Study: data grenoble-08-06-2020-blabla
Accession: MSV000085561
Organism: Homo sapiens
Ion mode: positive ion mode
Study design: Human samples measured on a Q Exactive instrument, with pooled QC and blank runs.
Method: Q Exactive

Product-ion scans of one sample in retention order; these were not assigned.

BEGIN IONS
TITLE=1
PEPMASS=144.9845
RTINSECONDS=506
121.9682 100
99.0460 35
62.9308 24
144.9842 18
71.0510 8
127.0408 7
103.9575 6
93.0385 3
81.0353 3
END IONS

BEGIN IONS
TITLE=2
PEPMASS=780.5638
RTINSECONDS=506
780.5630 100
184.0762 58
86.0984 39
146.9840 25
125.0020 16
81.0718 7
95.0875 6
60.0825 5
71.0747 5
67.0561 5
END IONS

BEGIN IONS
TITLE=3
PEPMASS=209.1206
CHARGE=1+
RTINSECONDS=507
209.1204 100
153.0570 35
139.0411 24
135.0461 19
57.0716 10
121.0305 5
65.0403 1
79.0562 1
93.0353 1
85.0668 1
END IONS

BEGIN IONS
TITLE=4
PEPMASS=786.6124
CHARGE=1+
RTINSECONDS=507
184.0762 100
786.6098 59
86.0984 40
125.0019 25
60.0825 9
71.0748 4
185.0798 3
98.9862 3
104.1090 3
END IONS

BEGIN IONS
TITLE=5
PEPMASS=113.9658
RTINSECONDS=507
72.9389 100
90.9497 43
86.0732 35
68.0513 34
91.0030 27
113.9658 21
108.9604 11
104.0838 8
86.0620 7
100.0080 6
END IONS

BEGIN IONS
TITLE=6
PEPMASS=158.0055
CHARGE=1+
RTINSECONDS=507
125.0047 100
97.0096 46
106.9940 25
148.0208 17
78.9989 12
130.0100 5
120.0257 5
112.1142 4
55.9361 3
END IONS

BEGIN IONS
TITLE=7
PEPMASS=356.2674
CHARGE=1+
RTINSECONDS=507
339.2401 100
356.2671 96
81.0717 54
67.0560 47
95.0875 42
93.0719 25
61.0125 20
69.0717 20
87.0282 20
109.1031 17
END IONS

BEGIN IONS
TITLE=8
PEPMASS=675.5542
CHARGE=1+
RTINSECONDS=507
184.0762 100
675.5531 52
86.0983 35
125.0019 23
60.0825 8
71.0748 3
104.1090 3
98.9863 2
END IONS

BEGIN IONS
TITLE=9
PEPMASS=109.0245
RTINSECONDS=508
86.0083 100
87.0059 29
95.0137 15
98.0154 11
77.0029 9
74.9995 6
109.0244 6
96.0113 5
67.0560 3
78.0005 2
END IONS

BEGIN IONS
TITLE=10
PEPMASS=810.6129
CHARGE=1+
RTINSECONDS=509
184.0763 100
810.6116 58
86.0984 39
125.0020 25
60.0825 8
71.0748 5
104.1090 3
98.9863 3
END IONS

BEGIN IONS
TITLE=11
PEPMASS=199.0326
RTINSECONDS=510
125.0046 100
158.0053 46
106.9939 41
176.0161 39
97.0096 23
74.0983 16
148.0208 10
78.9988 9
128.9528 7
146.9636 6
END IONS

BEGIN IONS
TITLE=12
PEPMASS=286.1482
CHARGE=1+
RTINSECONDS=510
286.1480 100
201.0577 89
135.0462 21
115.0563 13
143.0515 12
171.0468 10
69.0717 6
112.0777 5
173.0621 5
86.0983 3
END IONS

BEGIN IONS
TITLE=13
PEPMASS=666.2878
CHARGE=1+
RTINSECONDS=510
666.2875 100
98.0079 37
618.2836 21
165.1048 18
91.0562 13
167.1205 10
111.0574 9
120.0829 9
117.0720 8
250.1625 8
END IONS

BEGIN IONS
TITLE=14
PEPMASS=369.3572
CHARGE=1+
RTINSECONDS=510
369.3569 100
147.1190 22
95.0875 21
81.0718 20
109.1032 18
161.1350 17
135.1189 15
105.0719 9
67.0560 9
93.0718 8
END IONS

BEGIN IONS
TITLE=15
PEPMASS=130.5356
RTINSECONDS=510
97.0096 100
84.0827 47
120.0256 36
84.0463 35
85.0088 18
108.0249 14
78.9989 12
125.9632 5
56.0511 4
67.9365 4
END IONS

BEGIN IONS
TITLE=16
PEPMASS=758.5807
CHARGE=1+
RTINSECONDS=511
184.0762 100
758.5803 64
86.0984 38
125.0020 23
60.0825 8
71.0748 4
98.9861 3
104.1090 3
END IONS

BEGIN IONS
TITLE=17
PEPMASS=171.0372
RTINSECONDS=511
148.0207 100
97.0096 77
89.0729 54
120.0256 46
72.0462 45
130.0100 40
148.9792 24
78.9988 15
83.0875 12
171.0366 11
END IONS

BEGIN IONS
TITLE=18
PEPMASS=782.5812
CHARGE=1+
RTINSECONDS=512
184.0762 100
782.5802 63
86.0984 41
125.0019 25
60.0825 8
71.0748 4
98.9861 3
104.1088 3
END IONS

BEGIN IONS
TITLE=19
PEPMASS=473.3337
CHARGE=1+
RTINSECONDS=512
473.3332 100
235.1726 12
95.0875 11
189.1667 10
175.1509 9
127.0774 8
119.0876 7
107.0875 6
81.0718 5
173.1353 5
END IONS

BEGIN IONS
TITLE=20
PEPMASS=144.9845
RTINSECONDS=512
121.9683 100
99.0461 32
62.9308 29
144.9843 16
71.0509 8
127.0411 8
103.9574 6
93.0385 2
END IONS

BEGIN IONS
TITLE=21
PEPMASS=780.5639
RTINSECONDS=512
780.5635 100
184.0762 56
86.0984 39
146.9840 23
125.0019 13
67.0560 6
60.0825 6
81.0718 6
95.0874 5
71.0748 5
END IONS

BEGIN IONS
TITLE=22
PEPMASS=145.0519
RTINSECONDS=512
121.9682 100
99.0460 29
62.9308 25
127.0412 8
71.0510 6
103.9574 5
145.0518 4
81.0353 2
93.0385 2
END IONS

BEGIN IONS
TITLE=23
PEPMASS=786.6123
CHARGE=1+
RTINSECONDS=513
184.0762 100
786.6097 58
86.0984 39
125.0019 25
60.0825 8
71.0748 4
185.0798 3
98.9861 3
104.1090 3
END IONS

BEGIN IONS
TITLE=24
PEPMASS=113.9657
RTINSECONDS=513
72.9389 100
90.9496 46
86.0732 32
68.0513 29
91.0027 22
113.9657 20
100.0077 13
108.9602 10
104.0839 6
86.0622 6
END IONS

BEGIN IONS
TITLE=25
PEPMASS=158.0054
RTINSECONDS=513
125.0047 100
97.0096 40
106.9940 24
148.0207 17
78.9988 10
130.0101 5
120.0255 5
112.1142 4
55.9361 2
158.0055 2
END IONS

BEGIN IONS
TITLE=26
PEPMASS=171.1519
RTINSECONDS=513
148.0208 100
171.1518 94
97.0096 85
89.0729 58
72.0462 51
120.0257 43
130.0100 41
148.9793 37
83.0874 15
78.9989 14
END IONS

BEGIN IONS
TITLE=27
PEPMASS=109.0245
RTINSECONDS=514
86.0083 100
87.0060 37
95.0136 14
77.0029 9
98.0154 8
109.0244 6
96.0114 6
74.9995 5
67.0561 3
78.0006 3
END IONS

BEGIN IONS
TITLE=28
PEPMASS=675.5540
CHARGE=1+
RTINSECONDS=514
184.0763 100
675.5534 49
86.0984 33
125.0020 21
60.0825 7
71.0748 3
104.1089 3
98.9862 3
END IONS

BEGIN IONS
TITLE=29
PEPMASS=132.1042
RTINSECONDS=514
86.0984 100
97.0115 16
88.0062 16
98.0092 7
89.0038 6
132.1041 4
111.0222 4
69.0715 4
115.9659 2
END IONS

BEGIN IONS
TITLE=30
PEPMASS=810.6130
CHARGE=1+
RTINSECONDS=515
184.0763 100
810.6119 61
86.0984 41
125.0019 25
60.0825 9
71.0748 4
98.9861 3
104.1090 3
END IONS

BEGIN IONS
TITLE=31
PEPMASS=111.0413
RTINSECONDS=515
88.0061 100
97.0115 85
87.0060 71
99.0156 17
96.0113 11
78.0007 6
79.0009 6
106.0169 6
72.9390 4
90.0101 4
END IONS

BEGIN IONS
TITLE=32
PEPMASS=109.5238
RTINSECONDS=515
87.0060 100
96.0113 14
78.0006 9
86.0083 7
72.9388 2
END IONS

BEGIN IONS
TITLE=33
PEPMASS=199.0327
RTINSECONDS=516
125.0046 100
158.0053 47
106.9940 44
176.0161 38
97.0096 21
74.0983 15
78.9989 11
148.0208 11
128.9530 9
146.9635 7
END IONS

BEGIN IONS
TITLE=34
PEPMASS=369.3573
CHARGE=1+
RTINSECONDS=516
369.3569 100
147.1191 27
81.0718 25
95.0876 21
109.1032 20
161.1349 18
135.1190 18
67.0560 12
105.0719 12
69.0717 11
END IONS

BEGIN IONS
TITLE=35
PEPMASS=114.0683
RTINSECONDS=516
114.0683 100
72.9390 37
90.9496 19
68.0513 11
86.0733 8
91.0029 8
100.0080 4
108.9602 3
104.0842 3
86.0618 2
END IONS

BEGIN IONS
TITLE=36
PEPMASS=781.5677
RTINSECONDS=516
781.5652 100
184.0762 58
86.0983 37
125.0019 18
146.9840 18
185.0795 7
81.0717 5
60.0826 4
71.0746 4
87.1016 4
END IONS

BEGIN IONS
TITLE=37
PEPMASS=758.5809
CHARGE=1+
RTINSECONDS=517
184.0763 100
758.5804 57
86.0984 38
125.0020 24
60.0825 8
71.0748 3
98.9862 3
104.1091 2
END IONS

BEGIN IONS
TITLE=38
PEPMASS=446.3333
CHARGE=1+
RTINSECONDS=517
428.3221 100
446.3329 70
90.0570 55
339.2728 12
321.2625 10
81.0718 9
95.0873 9
107.0877 7
135.1192 7
93.0719 7
END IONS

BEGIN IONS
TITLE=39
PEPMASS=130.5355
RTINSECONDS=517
97.0096 100
84.0827 44
120.0257 40
84.0463 35
85.0087 24
108.0248 17
78.9989 10
125.9634 6
67.9367 6
94.0142 5
END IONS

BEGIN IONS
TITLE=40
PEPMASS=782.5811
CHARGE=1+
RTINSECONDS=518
184.0762 100
782.5803 64
86.0983 42
125.0019 26
60.0825 9
71.0748 5
98.9861 3
104.1090 2
END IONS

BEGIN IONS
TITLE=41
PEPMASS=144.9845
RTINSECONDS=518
121.9683 100
62.9308 28
99.0461 26
144.9844 18
71.0510 8
127.0414 6
103.9575 6
END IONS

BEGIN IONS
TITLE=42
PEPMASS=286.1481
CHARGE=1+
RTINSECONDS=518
286.1479 100
201.0576 79
135.0462 22
115.0562 12
143.0513 11
171.0466 9
112.0778 6
173.0624 5
69.0717 5
159.0465 2
END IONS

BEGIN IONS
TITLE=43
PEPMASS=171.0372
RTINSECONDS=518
148.0207 100
97.0096 89
89.0729 58
72.0462 52
120.0257 47
130.0100 40
148.9794 23
78.9989 14
83.0874 13
171.0372 12
END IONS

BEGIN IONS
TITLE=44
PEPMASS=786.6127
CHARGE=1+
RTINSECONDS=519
184.0762 100
786.6101 62
86.0984 41
125.0020 26
60.0825 9
71.0748 4
185.0799 4
98.9862 3
104.1090 3
END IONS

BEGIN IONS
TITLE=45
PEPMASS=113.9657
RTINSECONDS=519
72.9390 100
86.0732 35
90.9498 32
68.0513 31
91.0030 19
113.9659 15
108.9603 9
100.0077 9
104.0838 6
72.0462 5
END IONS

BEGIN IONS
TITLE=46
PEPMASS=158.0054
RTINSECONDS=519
125.0047 100
97.0096 44
106.9940 25
148.0208 17
78.9989 11
120.0257 5
130.0100 5
112.1142 4
55.9361 3
158.0051 2
END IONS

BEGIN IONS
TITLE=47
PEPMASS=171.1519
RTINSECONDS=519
148.0208 100
171.1519 86
97.0096 78
89.0729 55
72.0463 51
148.9794 45
120.0257 43
130.0100 41
78.9989 16
83.0874 16
END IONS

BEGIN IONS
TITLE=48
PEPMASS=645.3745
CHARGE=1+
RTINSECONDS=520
120.0829 100
627.3633 53
153.1046 46
447.2708 39
609.3525 35
250.1628 14
91.0562 11
117.0719 11
135.0827 9
171.1155 8
END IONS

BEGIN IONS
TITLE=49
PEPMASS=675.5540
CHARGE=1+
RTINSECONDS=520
184.0762 100
675.5533 48
86.0984 37
125.0019 23
60.0825 8
104.1091 3
71.0748 3
98.9862 2
END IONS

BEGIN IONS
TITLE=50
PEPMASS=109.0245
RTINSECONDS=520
86.0083 100
87.0060 39
95.0136 13
77.0029 10
98.0154 9
96.0111 5
109.0243 4
78.0005 3
74.9994 3
67.0560 2
END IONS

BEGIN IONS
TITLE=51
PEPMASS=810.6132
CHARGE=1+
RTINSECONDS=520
184.0762 100
810.6121 62
86.0983 43
125.0019 27
60.0825 10
71.0747 5
98.9860 3
104.1092 3
END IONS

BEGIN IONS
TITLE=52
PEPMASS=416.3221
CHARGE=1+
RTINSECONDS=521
416.3205 100
85.0304 46
76.0412 34
81.0718 12
341.2885 11
323.2781 11
95.0875 10
107.0875 10
135.1190 9
85.0669 8
END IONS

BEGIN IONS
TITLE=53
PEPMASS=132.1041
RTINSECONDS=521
86.0984 100
97.0115 12
88.0059 12
98.0092 7
89.0038 5
115.9662 4
69.0717 3
111.0228 3
99.0047 2
END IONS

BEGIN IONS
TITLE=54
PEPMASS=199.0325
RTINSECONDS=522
125.0047 100
158.0053 49
106.9940 40
176.0162 37
97.0096 21
74.0983 16
78.9989 11
148.0208 9
128.9529 9
146.9636 7
END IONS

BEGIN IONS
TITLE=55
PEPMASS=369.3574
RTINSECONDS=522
369.3569 100
147.1190 24
95.0875 21
161.1350 21
81.0718 19
109.1032 18
135.1191 15
105.0720 12
67.0560 12
83.0874 11
END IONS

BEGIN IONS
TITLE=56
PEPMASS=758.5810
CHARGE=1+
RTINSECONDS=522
184.0762 100
758.5801 63
86.0983 35
125.0019 22
60.0825 7
71.0748 3
98.9861 3
104.1089 2
END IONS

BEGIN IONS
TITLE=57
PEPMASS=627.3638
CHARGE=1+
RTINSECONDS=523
120.0829 100
153.1046 58
447.2706 53
609.3523 44
627.3634 25
250.1626 14
91.0562 13
117.0719 12
135.0826 8
56.0512 8
END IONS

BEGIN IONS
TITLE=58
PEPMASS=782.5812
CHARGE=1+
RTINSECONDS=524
184.0762 100
782.5803 71
86.0983 43
125.0019 28
60.0825 9
71.0748 5
98.9862 3
104.1089 3
END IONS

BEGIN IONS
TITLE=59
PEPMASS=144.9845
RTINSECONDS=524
121.9683 100
62.9308 27
99.0461 22
144.9842 13
127.0412 7
71.0509 6
103.9575 5
122.0214 2
END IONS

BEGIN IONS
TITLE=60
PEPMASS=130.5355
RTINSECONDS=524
97.0096 100
84.0827 49
120.0257 41
84.0463 39
85.0088 34
108.0248 13
78.9988 11
88.0061 7
67.9366 5
125.9629 5
END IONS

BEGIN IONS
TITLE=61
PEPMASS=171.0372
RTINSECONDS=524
148.0208 100
97.0096 87
89.0729 64
72.0462 58
120.0257 47
130.0100 39
148.9793 23
78.9989 19
83.0875 16
55.0560 10
END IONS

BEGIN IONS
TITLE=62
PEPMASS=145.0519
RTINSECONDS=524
121.9683 100
62.9308 28
99.0460 24
127.0410 8
71.0509 7
103.9575 5
145.0517 3
122.0211 2
END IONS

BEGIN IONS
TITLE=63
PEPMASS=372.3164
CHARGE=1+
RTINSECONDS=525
85.0303 100
372.3162 78
60.0825 10
144.1042 3
313.2422 2
57.0352 2
END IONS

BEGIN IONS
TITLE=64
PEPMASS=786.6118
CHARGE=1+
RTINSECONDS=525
184.0762 100
786.6099 61
86.0984 38
125.0019 23
60.0825 9
71.0748 4
185.0796 3
98.9861 3
104.1090 2
END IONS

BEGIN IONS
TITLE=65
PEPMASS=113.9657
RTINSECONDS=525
72.9390 100
90.9496 43
91.0029 31
68.0513 30
113.9657 23
86.0732 22
108.9602 9
86.0620 7
104.0837 6
100.0078 5
END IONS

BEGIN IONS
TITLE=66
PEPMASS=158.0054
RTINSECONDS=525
125.0047 100
97.0096 43
106.9940 24
148.0208 15
78.9989 11
130.0099 6
120.0256 5
55.9361 3
112.1142 3
158.0055 2
END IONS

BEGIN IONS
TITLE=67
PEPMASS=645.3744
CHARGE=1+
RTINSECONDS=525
120.0829 100
627.3634 54
153.1046 51
447.2708 37
609.3523 30
250.1625 14
91.0561 11
117.0721 9
131.0877 8
135.0823 7
END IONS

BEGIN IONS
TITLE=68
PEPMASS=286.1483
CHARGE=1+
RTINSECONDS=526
286.1481 100
201.0577 84
135.0462 24
115.0563 15
143.0514 13
171.0467 11
112.0778 6
69.0717 6
173.0623 6
86.0984 3
END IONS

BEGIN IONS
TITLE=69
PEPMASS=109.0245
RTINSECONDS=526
86.0083 100
87.0060 34
95.0137 14
98.0154 9
77.0029 8
109.0244 5
96.0112 4
74.9995 4
67.0560 3
78.0006 3
END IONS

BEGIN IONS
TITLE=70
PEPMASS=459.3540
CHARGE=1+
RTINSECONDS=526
177.1665 100
441.3420 29
119.0877 26
423.3310 25
95.0875 25
189.1665 21
121.1034 19
107.0877 16
81.0718 14
109.1032 13
END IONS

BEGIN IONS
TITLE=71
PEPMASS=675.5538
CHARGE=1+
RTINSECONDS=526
184.0763 100
675.5534 49
86.0984 36
125.0020 24
60.0825 9
71.0748 3
104.1091 3
98.9861 3
END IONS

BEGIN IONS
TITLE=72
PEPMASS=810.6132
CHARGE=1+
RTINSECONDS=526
184.0763 100
810.6119 63
86.0984 40
125.0020 25
60.0825 9
71.0748 4
98.9862 3
104.1089 3
END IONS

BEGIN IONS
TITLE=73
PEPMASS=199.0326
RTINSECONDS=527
125.0046 100
158.0053 44
106.9939 42
176.0161 40
97.0095 22
74.0983 16
78.9989 11
148.0207 10
128.9527 8
146.9635 6
END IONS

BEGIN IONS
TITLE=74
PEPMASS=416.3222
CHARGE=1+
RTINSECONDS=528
416.3220 100
76.0412 35
81.0718 11
341.2891 11
323.2783 10
95.0874 10
107.0875 9
85.0668 8
135.1191 7
93.0718 7
END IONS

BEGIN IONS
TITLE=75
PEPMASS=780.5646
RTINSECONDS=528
780.5637 100
184.0762 70
86.0984 41
146.9840 21
125.0019 20
60.0826 7
71.0748 6
67.0561 5
81.0718 4
95.0876 4
END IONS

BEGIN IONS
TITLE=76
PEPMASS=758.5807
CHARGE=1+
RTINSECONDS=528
184.0762 100
758.5802 59
86.0984 38
125.0019 24
60.0825 8
71.0748 3
98.9861 3
104.1090 3
END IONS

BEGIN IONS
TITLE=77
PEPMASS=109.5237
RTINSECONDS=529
87.0060 100
96.0113 14
78.0006 10
86.0083 6
END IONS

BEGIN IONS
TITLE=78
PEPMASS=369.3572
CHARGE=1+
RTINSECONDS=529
369.3569 100
147.1191 27
95.0875 23
81.0718 22
109.1032 21
161.1349 18
135.1190 13
105.0719 11
69.0717 11
83.0874 10
END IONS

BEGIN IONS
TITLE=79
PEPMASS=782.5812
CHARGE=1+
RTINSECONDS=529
184.0762 100
782.5805 67
86.0984 43
125.0019 26
60.0825 9
71.0748 4
98.9862 3
104.1090 3
END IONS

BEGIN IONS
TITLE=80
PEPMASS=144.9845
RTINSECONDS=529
121.9683 100
62.9308 24
99.0461 21
144.9844 15
127.0411 7
71.0510 6
103.9576 5
93.0388 2
END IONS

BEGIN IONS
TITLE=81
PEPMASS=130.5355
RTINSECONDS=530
97.0096 100
84.0827 45
120.0257 35
84.0463 33
85.0087 26
108.0249 13
78.9989 10
125.9633 7
94.0140 5
67.9366 5
END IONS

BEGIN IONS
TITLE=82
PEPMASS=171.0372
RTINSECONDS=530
148.0208 100
97.0096 86
89.0729 60
72.0462 49
120.0257 44
130.0101 39
148.9793 24
78.9990 16
83.0874 14
171.0367 10
END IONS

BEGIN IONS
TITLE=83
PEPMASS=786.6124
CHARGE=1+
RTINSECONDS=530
184.0763 100
786.6100 59
86.0984 38
125.0020 24
60.0825 8
71.0748 4
185.0798 3
98.9862 3
104.1090 3
END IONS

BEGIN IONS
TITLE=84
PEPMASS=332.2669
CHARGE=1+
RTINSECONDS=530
315.2401 100
332.2667 27
61.0124 19
69.0717 18
57.0716 17
83.0875 14
97.1032 12
81.0717 10
55.0559 10
71.0874 9
END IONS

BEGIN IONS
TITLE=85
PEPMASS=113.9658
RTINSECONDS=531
72.9389 100
90.9497 42
68.0513 27
86.0732 26
91.0029 23
113.9657 21
100.0081 13
108.9603 8
55.0559 5
86.0619 4
END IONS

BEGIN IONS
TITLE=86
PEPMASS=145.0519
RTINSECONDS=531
121.9683 100
62.9308 29
99.0461 26
127.0410 8
71.0510 7
103.9572 5
145.0518 4
END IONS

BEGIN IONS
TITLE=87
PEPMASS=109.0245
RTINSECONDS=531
86.0084 100
87.0060 31
95.0137 14
77.0030 8
98.0154 8
74.9995 5
96.0114 4
109.0244 3
78.0006 3
70.9437 2
END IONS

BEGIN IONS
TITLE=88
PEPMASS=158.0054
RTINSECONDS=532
125.0047 100
97.0096 41
106.9940 25
148.0208 17
78.9989 11
130.0100 5
120.0257 5
55.9361 3
112.1140 3
158.0056 2
END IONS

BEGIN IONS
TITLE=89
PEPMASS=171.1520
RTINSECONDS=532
148.0208 100
171.1519 89
97.0096 83
89.0729 57
72.0463 50
148.9794 44
120.0257 43
130.0101 37
83.0875 16
130.9685 15
END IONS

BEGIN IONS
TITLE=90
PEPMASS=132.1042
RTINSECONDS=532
86.0984 100
88.0061 19
97.0115 15
98.0093 7
89.0039 6
69.0718 5
115.9668 3
132.1035 2
86.0621 2
END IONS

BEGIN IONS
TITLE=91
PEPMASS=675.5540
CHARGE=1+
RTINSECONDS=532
184.0763 100
675.5533 50
86.0984 35
125.0020 23
60.0825 8
71.0748 3
104.1090 3
98.9862 3
END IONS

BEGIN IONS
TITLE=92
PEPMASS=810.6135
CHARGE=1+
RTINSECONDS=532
184.0762 100
810.6118 65
86.0984 40
125.0020 26
60.0825 9
71.0748 4
98.9862 3
104.1090 3
END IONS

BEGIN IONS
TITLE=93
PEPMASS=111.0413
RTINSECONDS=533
88.0061 100
97.0115 88
87.0060 68
99.0158 16
96.0113 13
78.0005 6
79.0008 5
106.0167 4
98.0089 4
72.9390 3
END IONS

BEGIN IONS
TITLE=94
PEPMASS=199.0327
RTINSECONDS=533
125.0046 100
158.0052 45
106.9939 41
176.0160 37
97.0096 22
74.0982 15
148.0208 10
78.9988 9
128.9528 9
146.9636 8
END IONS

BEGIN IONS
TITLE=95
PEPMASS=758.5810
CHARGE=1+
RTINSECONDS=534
184.0762 100
758.5799 65
86.0983 39
125.0019 25
60.0825 9
71.0747 4
104.1090 3
98.9862 2
END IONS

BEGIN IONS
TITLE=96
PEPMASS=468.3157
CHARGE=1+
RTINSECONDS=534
184.0762 100
468.3153 59
86.0983 29
125.0019 19
60.0825 7
104.1090 3
450.3047 2
71.0747 2
END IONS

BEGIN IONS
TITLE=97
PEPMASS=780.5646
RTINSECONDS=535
780.5632 100
184.0762 67
86.0983 40
146.9840 22
125.0019 17
71.0748 6
60.0825 5
81.0717 5
67.0560 5
57.0716 5
END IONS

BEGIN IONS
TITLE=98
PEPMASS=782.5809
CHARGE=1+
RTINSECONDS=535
184.0762 100
782.5804 68
86.0984 40
125.0020 25
60.0825 9
71.0747 4
98.9862 3
104.1090 3
END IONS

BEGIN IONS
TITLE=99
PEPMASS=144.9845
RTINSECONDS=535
121.9682 100
62.9308 26
99.0461 22
144.9845 16
127.0410 6
71.0509 6
103.9576 5
85.0303 3
END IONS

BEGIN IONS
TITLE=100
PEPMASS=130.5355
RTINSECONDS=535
97.0096 100
84.0827 49
120.0257 38
84.0463 37
85.0088 23
108.0249 17
78.9988 14
67.9368 9
125.9631 5
94.0141 5
END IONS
